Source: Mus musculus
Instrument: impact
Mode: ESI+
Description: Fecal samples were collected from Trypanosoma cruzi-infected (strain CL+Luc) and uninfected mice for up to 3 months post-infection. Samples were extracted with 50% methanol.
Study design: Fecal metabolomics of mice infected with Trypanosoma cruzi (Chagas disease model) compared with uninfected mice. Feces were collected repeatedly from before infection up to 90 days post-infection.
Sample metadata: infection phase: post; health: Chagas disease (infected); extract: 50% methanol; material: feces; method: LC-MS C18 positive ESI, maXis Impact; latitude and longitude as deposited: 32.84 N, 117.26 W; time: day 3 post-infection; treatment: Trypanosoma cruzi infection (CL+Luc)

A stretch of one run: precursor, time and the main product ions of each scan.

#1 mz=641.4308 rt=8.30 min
|Mass|RA|
|---|---|
|87.049|0.221|
|99.087|0.217|
|117.058|0.374|
|117.095|1.000|
|157.128|0.355|
|175.101|0.193|
|175.135|0.641|
|186.130|0.218|
|233.178|0.350|
|313.206|0.378|
|331.173|0.207|
|331.211|0.213|
|389.216|0.362|
|389.247|0.244|
|447.258|0.518|
|448.295|0.178|
|505.298|0.457|
|563.345|0.302|
|612.417|0.716|
|612.915|0.481|
|613.415|0.343|
|621.380|0.397|

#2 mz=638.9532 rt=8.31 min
|Mass|RA|
|---|---|
|87.049|0.173|
|99.085|0.358|
|108.090|0.193|
|117.059|0.191|
|117.095|1.000|
|157.126|0.392|
|175.136|0.424|
|186.125|0.179|
|233.177|0.314|
|291.222|0.179|
|313.199|0.211|
|389.216|0.372|
|389.253|0.240|
|447.257|0.331|
|447.294|0.342|
|448.263|0.177|
|505.300|0.503|
|563.340|0.375|
|612.418|0.500|
|612.917|0.457|
|621.387|0.180|
|635.431|0.271|

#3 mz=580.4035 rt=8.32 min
|Mass|RA|
|---|---|
|115.081|0.407|
|117.095|0.899|
|131.074|0.429|
|133.091|0.284|
|157.104|0.271|
|157.127|0.303|
|175.136|0.637|
|177.118|0.315|
|233.179|0.435|
|313.199|0.375|
|331.214|0.486|
|371.244|0.262|
|387.230|0.268|
|389.252|1.000|
|447.295|0.811|
|448.302|0.385|
|461.273|0.334|
|505.338|0.559|
|519.326|0.256|
|563.388|0.429|
|577.348|0.514|
|578.363|0.262|

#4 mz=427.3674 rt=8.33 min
|Mass|RA|
|---|---|
|109.107|0.035|
|121.107|0.037|
|137.102|0.054|
|145.106|0.038|
|149.102|0.122|
|163.116|0.108|
|165.094|1.000|
|166.097|0.112|
|173.136|0.031|
|175.115|0.055|
|177.095|0.135|
|179.112|0.038|
|189.094|0.054|
|189.131|0.063|
|191.110|0.081|
|201.133|0.039|
|203.111|0.093|
|205.125|0.150|
|206.132|0.056|
|217.129|0.056|
|219.137|0.042|
|231.139|0.028|

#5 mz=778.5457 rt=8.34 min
|Mass|RA|
|---|---|
|99.085|0.342|
|103.044|0.332|
|108.090|0.218|
|115.080|0.236|
|117.095|1.000|
|133.089|0.214|
|157.108|0.328|
|157.127|0.381|
|175.136|0.834|
|233.179|0.492|
|319.142|0.249|
|331.212|0.218|
|377.181|0.256|
|389.254|0.291|
|447.293|0.229|
|493.261|0.252|
|551.305|0.257|
|609.342|0.264|
|667.392|0.254|
|725.433|0.303|
|774.518|0.231|
|775.026|0.289|

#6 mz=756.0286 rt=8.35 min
|Mass|RA|
|---|---|
|99.087|0.172|
|103.044|0.308|
|115.081|0.246|
|117.095|1.000|
|157.107|0.251|
|157.127|0.262|
|175.137|0.897|
|186.130|0.296|
|233.176|0.372|
|331.216|0.154|
|333.151|0.180|
|389.252|0.178|
|391.195|0.212|
|447.294|0.205|
|449.242|0.197|
|507.280|0.206|
|565.319|0.278|
|623.364|0.262|
|681.402|0.262|
|739.447|0.282|
|752.505|0.282|
|753.012|0.165|

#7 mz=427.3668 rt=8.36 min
|Mass|RA|
|---|---|
|69.075|0.032|
|97.107|0.023|
|107.090|0.026|
|135.084|0.027|
|137.100|0.053|
|149.100|0.122|
|163.116|0.065|
|165.095|1.000|
|166.098|0.106|
|175.116|0.038|
|177.093|0.082|
|189.095|0.041|
|189.133|0.035|
|191.110|0.109|
|201.129|0.024|
|203.110|0.065|
|203.148|0.029|
|205.125|0.122|
|206.131|0.024|
|219.141|0.040|
|231.141|0.029|
|233.154|0.035|

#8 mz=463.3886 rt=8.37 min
|Mass|RA|
|---|---|
|83.091|0.045|
|97.106|0.039|
|123.122|0.025|
|149.100|0.119|
|163.115|0.098|
|165.095|1.000|
|166.098|0.139|
|175.115|0.050|
|177.095|0.120|
|189.130|0.042|
|191.110|0.105|
|203.110|0.102|
|203.148|0.040|
|205.125|0.193|
|206.128|0.036|
|219.142|0.085|
|231.141|0.052|
|275.206|0.028|
|289.219|0.027|
|345.280|0.027|
|427.359|0.229|
|428.365|0.076|

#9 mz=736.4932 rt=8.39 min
|Mass|RA|
|---|---|
|99.086|0.221|
|103.043|0.238|
|115.080|0.236|
|117.095|1.000|
|157.109|0.254|
|157.125|0.343|
|175.137|0.681|
|186.129|0.246|
|233.177|0.379|
|313.202|0.223|
|331.213|0.195|
|347.169|0.194|
|389.253|0.214|
|405.210|0.185|
|447.293|0.319|
|463.254|0.158|
|505.331|0.199|
|521.296|0.281|
|563.376|0.183|
|579.338|0.199|
|637.375|0.266|
|695.422|0.237|

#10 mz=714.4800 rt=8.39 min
|Mass|RA|
|---|---|
|99.085|0.383|
|103.043|0.279|
|115.080|0.343|
|117.095|1.000|
|157.109|0.433|
|157.126|0.344|
|175.136|0.883|
|186.126|0.329|
|205.109|0.219|
|233.177|0.539|
|313.200|0.230|
|361.185|0.412|
|389.251|0.357|
|419.230|0.525|
|447.292|0.384|
|477.269|0.321|
|505.337|0.365|
|535.309|0.439|
|563.372|0.219|
|593.351|0.373|
|651.392|0.357|
|709.435|0.503|

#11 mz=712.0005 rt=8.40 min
|Mass|RA|
|---|---|
|87.049|0.182|
|99.085|0.214|
|103.042|0.200|
|108.092|0.295|
|115.079|0.259|
|117.095|1.000|
|157.108|0.205|
|157.126|0.448|
|175.137|0.737|
|186.127|0.318|
|233.177|0.375|
|313.200|0.191|
|361.185|0.339|
|389.250|0.247|
|419.227|0.295|
|447.295|0.201|
|477.268|0.195|
|505.333|0.206|
|535.310|0.206|
|593.355|0.215|
|651.395|0.412|
|709.437|0.364|

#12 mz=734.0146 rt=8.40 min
|Mass|RA|
|---|---|
|99.086|0.235|
|103.044|0.225|
|115.080|0.165|
|117.095|1.000|
|157.126|0.358|
|175.137|0.678|
|186.125|0.208|
|215.146|0.155|
|233.176|0.413|
|291.222|0.179|
|313.199|0.184|
|331.213|0.228|
|347.170|0.209|
|371.245|0.160|
|389.253|0.218|
|447.298|0.290|
|463.255|0.165|
|579.337|0.198|
|637.378|0.213|
|695.418|0.242|
|730.490|0.483|
|730.991|0.236|

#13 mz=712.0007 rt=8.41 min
|Mass|RA|
|---|---|
|87.049|0.184|
|99.084|0.220|
|103.044|0.258|
|117.096|1.000|
|157.107|0.334|
|157.127|0.403|
|175.137|0.731|
|186.127|0.288|
|205.110|0.211|
|233.178|0.316|
|331.208|0.223|
|361.186|0.278|
|389.254|0.371|
|419.226|0.187|
|447.294|0.313|
|477.268|0.268|
|505.336|0.247|
|535.309|0.293|
|593.352|0.261|
|651.394|0.276|
|709.125|0.183|
|709.432|0.315|

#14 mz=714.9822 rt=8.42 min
|Mass|RA|
|---|---|
|81.036|0.253|
|99.086|0.534|
|103.043|0.332|
|117.095|0.974|
|157.107|0.356|
|157.127|0.329|
|175.137|1.000|
|186.127|0.353|
|233.177|0.444|
|255.159|0.258|
|313.201|0.372|
|331.213|0.264|
|361.184|0.382|
|389.253|0.439|
|419.225|0.484|
|447.292|0.356|
|477.270|0.426|
|535.311|0.333|
|563.377|0.303|
|593.346|0.316|
|651.396|0.501|
|709.436|0.420|

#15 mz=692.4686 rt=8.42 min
|Mass|RA|
|---|---|
|103.043|0.531|
|108.091|0.441|
|117.095|1.000|
|157.108|0.447|
|157.128|0.353|
|175.138|1.000|
|186.129|0.439|
|233.177|0.587|
|313.200|0.628|
|331.213|0.397|
|371.240|0.335|
|375.199|0.424|
|389.253|0.665|
|433.242|0.821|
|447.295|0.607|
|491.286|0.582|
|505.336|0.348|
|549.327|0.477|
|607.368|0.587|
|663.448|0.321|
|663.945|0.405|
|665.408|0.639|

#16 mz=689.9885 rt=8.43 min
|Mass|RA|
|---|---|
|87.049|0.171|
|99.086|0.226|
|103.044|0.369|
|108.089|0.195|
|117.095|1.000|
|137.110|0.191|
|157.107|0.315|
|157.127|0.308|
|175.137|0.676|
|233.178|0.452|
|313.200|0.171|
|375.201|0.267|
|389.254|0.269|
|433.242|0.325|
|447.294|0.259|
|491.282|0.320|
|492.279|0.165|
|505.335|0.184|
|549.328|0.270|
|607.363|0.259|
|663.450|0.185|
|665.403|0.230|

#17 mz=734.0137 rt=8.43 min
|Mass|RA|
|---|---|
|108.090|0.167|
|115.079|0.239|
|117.096|0.766|
|157.110|0.118|
|157.127|0.304|
|175.135|0.468|
|186.127|0.176|
|233.176|0.267|
|291.219|0.181|
|306.282|0.150|
|389.252|0.235|
|405.215|0.128|
|447.294|0.204|
|505.335|0.239|
|563.374|0.170|
|579.334|0.154|
|637.378|0.154|
|695.422|0.215|
|729.990|0.210|
|730.492|1.000|
|730.994|0.570|
|731.490|0.186|

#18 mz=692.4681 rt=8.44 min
|Mass|RA|
|---|---|
|87.049|0.214|
|99.086|0.373|
|103.044|0.433|
|117.095|1.000|
|157.109|0.361|
|175.137|0.741|
|186.128|0.349|
|215.147|0.222|
|233.179|0.433|
|313.200|0.302|
|331.212|0.213|
|375.199|0.318|
|389.253|0.494|
|433.244|0.463|
|447.294|0.340|
|491.286|0.283|
|505.334|0.287|
|549.325|0.500|
|607.366|0.581|
|663.447|0.225|
|664.452|0.221|
|665.409|0.436|

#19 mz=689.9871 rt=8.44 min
|Mass|RA|
|---|---|
|87.048|0.163|
|99.087|0.238|
|103.044|0.461|
|115.079|0.265|
|117.095|1.000|
|157.127|0.393|
|175.136|0.822|
|186.126|0.360|
|233.177|0.487|
|291.221|0.157|
|313.201|0.275|
|331.211|0.290|
|375.202|0.317|
|389.253|0.315|
|433.241|0.390|
|491.285|0.251|
|505.344|0.187|
|549.322|0.380|
|607.366|0.320|
|663.447|0.211|
|663.943|0.199|
|665.407|0.365|

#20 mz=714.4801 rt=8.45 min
|Mass|RA|
|---|---|
|87.049|0.376|
|99.085|0.275|
|103.044|0.460|
|115.079|0.359|
|117.095|1.000|
|131.073|0.264|
|157.107|0.475|
|175.137|0.957|
|186.129|0.571|
|215.151|0.234|
|233.175|0.295|
|255.159|0.217|
|331.213|0.251|
|389.251|0.521|
|419.227|0.365|
|447.296|0.447|
|477.267|0.543|
|505.337|0.246|
|535.315|0.322|
|593.346|0.320|
|651.390|0.386|
|709.434|0.442|

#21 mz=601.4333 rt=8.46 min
|Mass|RA|
|---|---|
|87.050|0.456|
|89.064|0.301|
|99.085|0.350|
|115.077|0.223|
|117.094|0.925|
|133.088|0.530|
|157.128|0.398|
|175.135|0.672|
|177.116|0.398|
|233.176|0.398|
|313.201|0.274|
|331.209|0.305|
|371.239|0.303|
|389.252|0.836|
|447.294|1.000|
|503.313|0.328|
|505.334|0.450|
|539.307|0.220|
|542.339|0.258|
|563.381|0.399|
|597.343|0.375|
|599.422|0.407|

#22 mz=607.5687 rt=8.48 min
|Mass|RA|
|---|---|
|95.091|0.083|
|109.106|0.086|
|117.095|0.079|
|121.106|0.078|
|123.121|0.092|
|135.120|0.086|
|149.136|0.170|
|163.152|0.087|
|175.149|0.090|
|179.182|0.095|
|189.169|0.146|
|191.184|0.071|
|203.183|0.155|
|205.198|0.090|
|215.183|0.070|
|217.200|0.101|
|243.215|0.124|
|257.228|0.114|
|285.261|0.152|
|287.278|0.070|
|369.354|1.000|
|370.357|0.347|

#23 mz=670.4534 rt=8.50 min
|Mass|RA|
|---|---|
|87.050|0.258|
|117.058|0.395|
|117.096|1.000|
|157.108|0.237|
|157.125|0.203|
|175.101|0.210|
|175.136|0.605|
|186.125|0.274|
|233.178|0.533|
|331.209|0.209|
|371.246|0.265|
|389.219|0.596|
|389.255|0.584|
|447.262|0.868|
|447.294|0.450|
|505.304|0.537|
|563.345|0.564|
|564.353|0.257|
|621.383|0.461|
|641.436|0.439|
|641.934|0.515|
|642.440|0.201|

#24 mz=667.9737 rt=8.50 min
|Mass|RA|
|---|---|
|87.049|0.238|
|99.085|0.235|
|117.058|0.257|
|117.095|1.000|
|157.109|0.252|
|157.126|0.340|
|175.136|0.557|
|186.127|0.291|
|233.179|0.442|
|313.203|0.178|
|389.216|0.421|
|389.253|0.184|
|447.257|0.378|
|447.291|0.352|
|505.299|0.241|
|563.348|0.328|
|621.384|0.242|
|641.429|0.262|
|641.935|0.255|
|664.766|0.715|
|665.101|0.829|
|665.435|0.617|

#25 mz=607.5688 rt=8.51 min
|Mass|RA|
|---|---|
|117.094|0.111|
|121.106|0.100|
|123.120|0.122|
|135.119|0.145|
|137.136|0.129|
|147.120|0.107|
|149.137|0.170|
|161.136|0.104|
|163.152|0.138|
|175.139|0.148|
|179.182|0.119|
|189.168|0.219|
|203.184|0.148|
|217.196|0.179|
|257.230|0.125|
|285.259|0.175|
|331.211|0.089|
|369.352|1.000|
|370.356|0.277|
|447.301|0.090|
|505.333|0.102|
|606.045|0.125|

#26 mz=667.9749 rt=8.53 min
|Mass|RA|
|---|---|
|117.060|0.252|
|117.096|0.729|
|157.109|0.184|
|157.125|0.207|
|175.136|0.458|
|233.178|0.369|
|313.202|0.187|
|331.213|0.266|
|389.216|0.260|
|389.253|0.286|
|447.257|0.243|
|447.295|0.249|
|505.300|0.223|
|563.344|0.270|
|621.379|0.288|
|641.440|0.312|
|641.941|0.270|
|664.456|0.193|
|664.762|0.838|
|665.099|1.000|
|665.433|0.655|
|665.766|0.247|

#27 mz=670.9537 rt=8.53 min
|Mass|RA|
|---|---|
|87.049|0.222|
|117.059|0.434|
|117.094|1.000|
|157.106|0.304|
|157.125|0.308|
|175.101|0.272|
|175.138|0.691|
|186.129|0.395|
|233.178|0.258|
|313.201|0.322|
|331.177|0.225|
|331.211|0.259|
|389.217|0.498|
|389.251|0.454|
|447.261|0.348|
|447.294|0.361|
|505.301|0.566|
|563.341|0.518|
|621.381|0.427|
|641.442|0.522|
|641.935|0.352|
|669.422|0.267|

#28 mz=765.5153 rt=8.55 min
|Mass|RA|
|---|---|
|87.049|0.226|
|99.086|0.288|
|103.043|0.217|
|115.079|0.354|
|117.095|1.000|
|157.108|0.365|
|175.137|0.586|
|186.127|0.408|
|215.149|0.222|
|233.177|0.476|
|313.201|0.281|
|331.212|0.204|
|371.243|0.207|
|389.251|0.412|
|447.293|0.383|
|463.255|0.341|
|505.337|0.263|
|521.293|0.256|
|579.337|0.316|
|637.380|0.318|
|695.423|0.326|
|753.463|0.339|

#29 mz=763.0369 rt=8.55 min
|Mass|RA|
|---|---|
|99.085|0.385|
|103.043|0.359|
|108.091|0.245|
|115.081|0.240|
|117.095|0.857|
|157.106|0.324|
|157.126|0.326|
|175.136|1.000|
|186.128|0.374|
|233.177|0.570|
|244.169|0.223|
|389.252|0.312|
|405.210|0.262|
|447.295|0.300|
|463.256|0.238|
|505.337|0.229|
|521.292|0.212|
|579.334|0.456|
|637.383|0.262|
|695.422|0.338|
|753.461|0.375|
|759.516|0.383|

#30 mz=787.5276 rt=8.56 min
|Mass|RA|
|---|---|
|99.086|0.248|
|115.080|0.284|
|117.095|1.000|
|157.108|0.290|
|157.126|0.527|
|175.137|0.898|
|186.128|0.580|
|215.150|0.226|
|233.177|0.604|
|331.210|0.269|
|333.154|0.221|
|389.254|0.631|
|391.196|0.256|
|447.292|0.394|
|449.237|0.286|
|505.333|0.319|
|507.282|0.277|
|565.325|0.321|
|621.424|0.218|
|623.364|0.316|
|681.403|0.275|
|739.443|0.434|

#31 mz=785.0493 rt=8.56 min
|Mass|RA|
|---|---|
|87.050|0.285|
|99.084|0.310|
|103.044|0.232|
|108.090|0.197|
|115.080|0.331|
|117.095|1.000|
|157.108|0.275|
|157.125|0.316|
|158.076|0.233|
|175.137|0.965|
|186.128|0.330|
|233.179|0.531|
|235.121|0.203|
|389.255|0.330|
|447.296|0.307|
|565.322|0.178|
|623.362|0.309|
|681.406|0.243|
|739.442|0.271|
|781.033|0.360|
|781.530|0.768|
|782.022|0.234|

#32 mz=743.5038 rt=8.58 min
|Mass|RA|
|---|---|
|87.047|0.200|
|99.085|0.339|
|103.043|0.213|
|108.091|0.194|
|115.079|0.259|
|117.095|1.000|
|157.108|0.304|
|157.127|0.345|
|175.137|0.523|
|186.128|0.446|
|233.177|0.329|
|331.214|0.270|
|361.186|0.202|
|389.253|0.477|
|419.228|0.310|
|447.297|0.474|
|477.269|0.268|
|505.336|0.284|
|535.310|0.281|
|593.353|0.283|
|651.394|0.243|
|709.432|0.328|

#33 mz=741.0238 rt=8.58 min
|Mass|RA|
|---|---|
|87.050|0.296|
|99.085|0.247|
|103.044|0.297|
|115.080|0.225|
|117.096|1.000|
|157.109|0.264|
|157.126|0.442|
|175.136|0.940|
|186.127|0.334|
|205.109|0.182|
|233.177|0.522|
|313.202|0.216|
|389.254|0.379|
|447.294|0.262|
|467.311|0.180|
|477.272|0.257|
|505.336|0.246|
|535.314|0.206|
|593.356|0.220|
|651.389|0.256|
|709.433|0.241|
|737.500|0.248|

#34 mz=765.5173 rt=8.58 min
|Mass|RA|
|---|---|
|87.049|0.191|
|99.085|0.231|
|108.091|0.182|
|115.080|0.187|
|117.096|1.000|
|157.106|0.270|
|157.124|0.248|
|175.137|0.658|
|186.128|0.514|
|233.177|0.335|
|255.158|0.198|
|313.202|0.333|
|331.213|0.178|
|389.257|0.457|
|405.208|0.265|
|447.291|0.295|
|463.253|0.280|
|521.287|0.335|
|579.335|0.282|
|637.371|0.203|
|695.415|0.297|
|753.463|0.403|

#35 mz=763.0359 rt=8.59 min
|Mass|RA|
|---|---|
|99.085|0.436|
|103.044|0.532|
|108.090|0.338|
|115.081|0.372|
|117.095|1.000|
|157.106|0.435|
|157.126|0.413|
|175.137|0.878|
|186.127|0.472|
|233.178|0.703|
|347.166|0.236|
|389.254|0.428|
|447.295|0.314|
|463.255|0.246|
|505.337|0.297|
|579.338|0.320|
|637.380|0.304|
|695.421|0.400|
|753.467|0.514|
|759.513|0.889|
|760.008|0.373|
|760.525|0.309|

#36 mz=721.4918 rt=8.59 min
|Mass|RA|
|---|---|
|87.048|0.215|
|99.085|0.219|
|103.042|0.294|
|108.090|0.285|
|115.079|0.358|
|117.095|1.000|
|157.108|0.460|
|157.124|0.576|
|175.136|0.970|
|186.127|0.378|
|233.177|0.575|
|331.212|0.228|
|375.202|0.465|
|389.248|0.263|
|433.243|0.405|
|447.292|0.293|
|491.284|0.370|
|505.330|0.309|
|549.323|0.389|
|607.366|0.324|
|665.406|0.332|
|666.404|0.216|

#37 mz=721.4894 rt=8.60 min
|Mass|RA|
|---|---|
|99.085|0.349|
|103.044|0.268|
|108.090|0.174|
|117.095|1.000|
|157.110|0.254|
|161.085|0.191|
|175.136|0.725|
|186.129|0.292|
|233.178|0.359|
|313.198|0.219|
|331.210|0.236|
|371.242|0.174|
|375.200|0.317|
|389.254|0.432|
|433.242|0.346|
|447.294|0.284|
|491.285|0.314|
|505.338|0.226|
|549.326|0.315|
|607.364|0.339|
|665.402|0.263|
|718.455|0.174|

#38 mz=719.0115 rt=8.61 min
|Mass|RA|
|---|---|
|87.050|0.237|
|99.084|0.241|
|103.043|0.441|
|108.091|0.302|
|115.079|0.386|
|117.095|1.000|
|157.108|0.358|
|157.126|0.312|
|161.086|0.198|
|175.136|0.984|
|186.127|0.282|
|233.178|0.451|
|313.202|0.203|
|375.201|0.273|
|389.252|0.438|
|433.241|0.292|
|447.293|0.287|
|491.286|0.393|
|505.342|0.232|
|549.327|0.373|
|607.368|0.390|
|665.410|0.250|

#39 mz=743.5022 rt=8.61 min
|Mass|RA|
|---|---|
|99.085|0.366|
|103.045|0.315|
|115.080|0.317|
|117.096|1.000|
|147.071|0.333|
|157.108|0.309|
|157.125|0.391|
|175.137|0.974|
|186.127|0.392|
|233.178|0.640|
|331.214|0.329|
|389.253|0.466|
|419.226|0.316|
|447.296|0.745|
|477.266|0.321|
|505.335|0.572|
|535.311|0.329|
|563.375|0.266|
|593.356|0.317|
|621.420|0.395|
|651.394|0.442|
|709.434|0.495|

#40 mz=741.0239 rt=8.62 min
|Mass|RA|
|---|---|
|99.085|0.262|
|103.044|0.199|
|115.081|0.264|
|117.095|1.000|
|157.107|0.289|
|157.128|0.371|
|175.136|0.603|
|186.127|0.307|
|233.177|0.468|
|313.200|0.220|
|389.252|0.430|
|438.287|0.216|
|447.293|0.346|
|467.311|0.270|
|477.269|0.280|
|505.336|0.238|
|525.358|0.229|
|535.307|0.258|
|593.350|0.228|
|651.395|0.241|
|709.435|0.259|
|737.497|0.488|

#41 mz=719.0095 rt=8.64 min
|Mass|RA|
|---|---|
|87.050|0.196|
|99.086|0.365|
|103.043|0.378|
|115.081|0.310|
|117.095|1.000|
|157.108|0.338|
|157.128|0.329|
|161.085|0.308|
|175.137|0.856|
|179.102|0.169|
|186.128|0.402|
|233.178|0.368|
|331.210|0.179|
|375.203|0.197|
|389.253|0.478|
|433.243|0.324|
|447.300|0.241|
|491.283|0.265|
|505.336|0.216|
|549.324|0.181|
|607.369|0.286|
|665.410|0.407|

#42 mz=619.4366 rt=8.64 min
|Mass|RA|
|---|---|
|87.047|0.386|
|89.065|0.273|
|115.078|0.306|
|117.095|1.000|
|133.090|0.427|
|144.083|0.305|
|157.127|0.400|
|175.137|0.658|
|233.178|0.288|
|331.208|0.268|
|371.244|0.290|
|389.248|0.464|
|433.262|0.229|
|447.290|0.629|
|455.275|0.231|
|481.267|0.235|
|484.295|0.231|
|505.338|0.457|
|540.009|0.249|
|563.375|0.240|
|571.363|0.267|
|597.349|0.311|

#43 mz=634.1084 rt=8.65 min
|Mass|RA|
|---|---|
|99.086|0.283|
|115.079|0.299|
|117.096|1.000|
|133.090|0.272|
|157.124|0.266|
|175.136|0.555|
|176.138|0.164|
|177.115|0.261|
|233.178|0.259|
|313.200|0.293|
|331.212|0.249|
|371.241|0.176|
|389.256|0.505|
|390.252|0.191|
|447.294|0.593|
|505.337|0.490|
|506.340|0.162|
|563.380|0.519|
|564.356|0.182|
|583.330|0.320|
|621.423|0.335|
|622.414|0.215|

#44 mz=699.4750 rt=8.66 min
|Mass|RA|
|---|---|
|87.048|0.263|
|115.080|0.389|
|117.059|0.444|
|117.096|1.000|
|133.090|0.359|
|157.107|0.309|
|157.127|0.421|
|175.136|0.796|
|177.116|0.261|
|186.128|0.278|
|233.177|0.376|
|313.202|0.269|
|389.246|0.422|
|447.256|0.486|
|447.294|0.440|
|505.301|0.395|
|505.330|0.307|
|563.337|0.363|
|621.390|0.352|
|639.428|0.283|
|670.459|0.465|
|679.420|0.493|

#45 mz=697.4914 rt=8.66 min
|Mass|RA|
|---|---|
|87.050|0.312|
|99.085|0.171|
|115.080|0.328|
|117.058|0.232|
|117.096|1.000|
|133.088|0.213|
|157.109|0.258|
|157.125|0.311|
|175.137|0.700|
|177.117|0.153|
|186.128|0.188|
|233.178|0.549|
|313.201|0.176|
|389.250|0.312|
|447.260|0.366|
|503.322|0.174|
|505.304|0.292|
|563.344|0.271|
|621.400|0.193|
|670.454|0.166|
|670.962|0.167|
|679.431|0.172|

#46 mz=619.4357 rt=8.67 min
|Mass|RA|
|---|---|
|89.065|0.224|
|99.085|0.363|
|115.079|0.276|
|117.095|1.000|
|133.090|0.273|
|144.081|0.198|
|175.136|0.516|
|233.178|0.182|
|313.201|0.301|
|331.213|0.342|
|371.244|0.309|
|389.250|0.469|
|447.296|0.579|
|455.273|0.216|
|481.268|0.486|
|505.337|0.417|
|539.305|0.346|
|540.005|0.289|
|542.847|0.225|
|563.374|0.358|
|597.349|0.376|
|619.435|0.192|

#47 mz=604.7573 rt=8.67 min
|Mass|RA|
|---|---|
|87.049|0.255|
|89.065|0.379|
|115.080|0.434|
|117.095|1.000|
|133.089|0.654|
|157.110|0.268|
|157.125|0.379|
|175.137|0.706|
|177.114|0.312|
|210.119|0.226|
|233.179|0.312|
|313.202|0.602|
|331.210|0.742|
|371.245|0.431|
|389.253|0.566|
|404.241|0.278|
|437.242|0.364|
|447.293|0.790|
|495.279|0.345|
|505.335|0.793|
|553.322|0.265|
|563.377|0.452|

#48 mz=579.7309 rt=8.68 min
|Mass|RA|
|---|---|
|87.049|0.140|
|99.086|0.173|
|115.080|0.151|
|117.095|0.350|
|133.089|0.162|
|175.137|0.171|
|233.178|0.137|
|313.201|0.184|
|331.216|0.153|
|363.160|0.242|
|371.238|0.109|
|389.252|0.315|
|421.202|0.117|
|447.295|0.307|
|454.265|0.126|
|505.339|0.131|
|537.288|0.146|
|563.380|0.107|
|576.713|0.575|
|577.047|1.000|
|577.378|0.348|
|577.710|0.144|

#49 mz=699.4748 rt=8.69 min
|Mass|RA|
|---|---|
|87.049|0.288|
|115.080|0.223|
|117.058|0.392|
|117.096|1.000|
|144.081|0.229|
|157.107|0.273|
|157.127|0.334|
|175.136|0.601|
|186.128|0.259|
|233.178|0.388|
|313.201|0.245|
|331.210|0.283|
|389.218|0.452|
|389.253|0.481|
|447.259|0.495|
|447.290|0.507|
|505.296|0.368|
|563.340|0.342|
|621.381|0.273|
|670.455|0.297|
|670.960|0.212|
|679.426|0.368|

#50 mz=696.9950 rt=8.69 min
|Mass|RA|
|---|---|
|99.085|0.282|
|115.080|0.272|
|117.059|0.322|
|117.095|1.000|
|157.108|0.356|
|157.125|0.291|
|175.136|0.666|
|186.127|0.367|
|233.178|0.471|
|313.200|0.203|
|331.207|0.191|
|389.215|0.228|
|389.251|0.445|
|447.264|0.251|
|447.292|0.366|
|505.299|0.335|
|506.303|0.208|
|563.340|0.462|
|621.385|0.283|
|670.456|0.271|
|679.428|0.299|
|693.468|0.198|

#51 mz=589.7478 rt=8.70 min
|Mass|RA|
|---|---|
|87.048|0.231|
|89.065|0.372|
|117.096|0.863|
|133.089|0.241|
|175.136|0.703|
|177.118|0.372|
|233.178|0.475|
|313.201|0.471|
|331.212|0.431|
|371.234|0.267|
|389.252|1.000|
|393.212|0.423|
|411.245|0.316|
|411.748|0.254|
|447.291|0.778|
|469.295|0.243|
|505.337|0.663|
|509.294|0.250|
|563.379|0.533|
|564.382|0.230|
|567.335|0.320|
|587.550|0.228|

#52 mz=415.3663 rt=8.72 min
|Mass|RA|
|---|---|
|83.090|0.012|
|95.089|0.011|
|111.120|0.011|
|123.086|0.025|
|137.135|0.013|
|151.028|0.010|
|151.079|1.000|
|152.081|0.103|
|163.117|0.021|
|165.093|0.032|
|176.087|0.017|
|177.094|0.072|
|191.110|0.233|
|192.114|0.051|
|205.125|0.047|
|206.128|0.012|

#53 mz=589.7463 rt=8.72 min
|Mass|RA|
|---|---|
|89.064|0.249|
|117.095|0.821|
|133.089|0.520|
|157.108|0.214|
|175.137|0.868|
|233.178|0.360|
|313.202|0.297|
|331.211|0.477|
|371.245|0.219|
|389.253|1.000|
|390.256|0.249|
|393.212|0.627|
|447.296|0.767|
|448.298|0.239|
|451.251|0.412|
|469.298|0.240|
|505.339|0.630|
|509.293|0.309|
|527.324|0.224|
|563.377|0.375|
|567.335|0.619|
|568.342|0.328|

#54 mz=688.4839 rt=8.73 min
|Mass|RA|
|---|---|
|87.051|0.309|
|99.084|0.311|
|115.079|0.297|
|117.059|0.379|
|117.095|0.928|
|133.088|0.257|
|157.108|0.344|
|157.129|0.356|
|175.136|0.414|
|233.180|0.289|
|389.216|0.444|
|389.253|0.275|
|447.258|0.498|
|447.296|0.298|
|505.301|0.610|
|563.346|0.277|
|621.411|0.315|
|629.759|0.390|
|679.422|0.309|
|684.778|0.621|
|685.112|1.000|
|685.449|0.717|

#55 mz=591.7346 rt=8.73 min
|Mass|RA|
|---|---|
|87.050|0.326|
|115.081|0.348|
|117.096|0.753|
|133.090|0.410|
|157.124|0.289|
|175.135|0.610|
|177.115|0.286|
|233.177|0.390|
|313.201|0.331|
|331.211|0.334|
|371.244|0.307|
|389.252|0.692|
|393.209|0.472|
|411.250|0.318|
|447.293|1.000|
|469.286|0.324|
|498.311|0.435|
|505.335|0.711|
|509.293|0.399|
|527.336|0.351|
|563.374|0.297|
|567.336|0.405|

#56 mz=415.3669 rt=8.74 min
|Mass|RA|
|---|---|
|123.085|0.049|
|151.079|1.000|
|152.082|0.101|
|177.095|0.043|
|191.110|0.167|
|192.113|0.039|
|205.123|0.028|

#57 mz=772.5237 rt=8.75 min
|Mass|RA|
|---|---|
|99.085|0.272|
|103.043|0.216|
|108.092|0.217|
|117.095|1.000|
|157.108|0.393|
|157.126|0.335|
|175.137|0.745|
|186.128|0.343|
|233.178|0.349|
|331.212|0.242|
|361.186|0.209|
|389.253|0.467|
|419.229|0.289|
|447.294|0.381|
|477.267|0.272|
|505.337|0.272|
|535.314|0.320|
|563.380|0.219|
|593.349|0.260|
|651.395|0.370|
|709.434|0.425|
|767.474|0.435|

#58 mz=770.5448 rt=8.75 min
|Mass|RA|
|---|---|
|87.050|0.236|
|99.085|0.343|
|103.043|0.364|
|108.091|0.252|
|117.095|1.000|
|157.108|0.262|
|157.125|0.360|
|175.137|0.934|
|186.128|0.367|
|233.178|0.541|
|313.201|0.254|
|361.189|0.281|
|389.253|0.388|
|419.228|0.268|
|447.296|0.428|
|477.270|0.296|
|535.310|0.255|
|593.349|0.361|
|651.400|0.258|
|709.436|0.322|
|767.477|0.448|
|768.479|0.234|

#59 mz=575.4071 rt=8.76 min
|Mass|RA|
|---|---|
|87.049|0.385|
|89.065|0.392|
|99.083|0.297|
|117.095|0.888|
|133.090|0.297|
|175.136|0.413|
|177.115|0.373|
|186.126|0.358|
|233.177|0.312|
|313.197|0.528|
|331.213|0.390|
|349.183|0.409|
|350.191|0.299|
|371.242|0.472|
|389.251|0.876|
|407.225|0.497|
|447.291|1.000|
|448.303|0.284|
|505.330|0.651|
|523.307|0.297|
|563.378|0.539|
|564.367|0.286|

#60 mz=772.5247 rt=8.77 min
|Mass|RA|
|---|---|
|99.085|0.321|
|103.044|0.254|
|117.095|1.000|
|157.108|0.379|
|157.125|0.330|
|175.137|0.591|
|186.129|0.411|
|215.149|0.243|
|233.178|0.461|
|313.201|0.249|
|331.213|0.198|
|361.183|0.265|
|389.253|0.444|
|419.227|0.377|
|447.294|0.500|
|477.265|0.294|
|505.335|0.443|
|535.309|0.368|
|593.349|0.296|
|651.393|0.336|
|709.435|0.389|
|767.476|0.535|
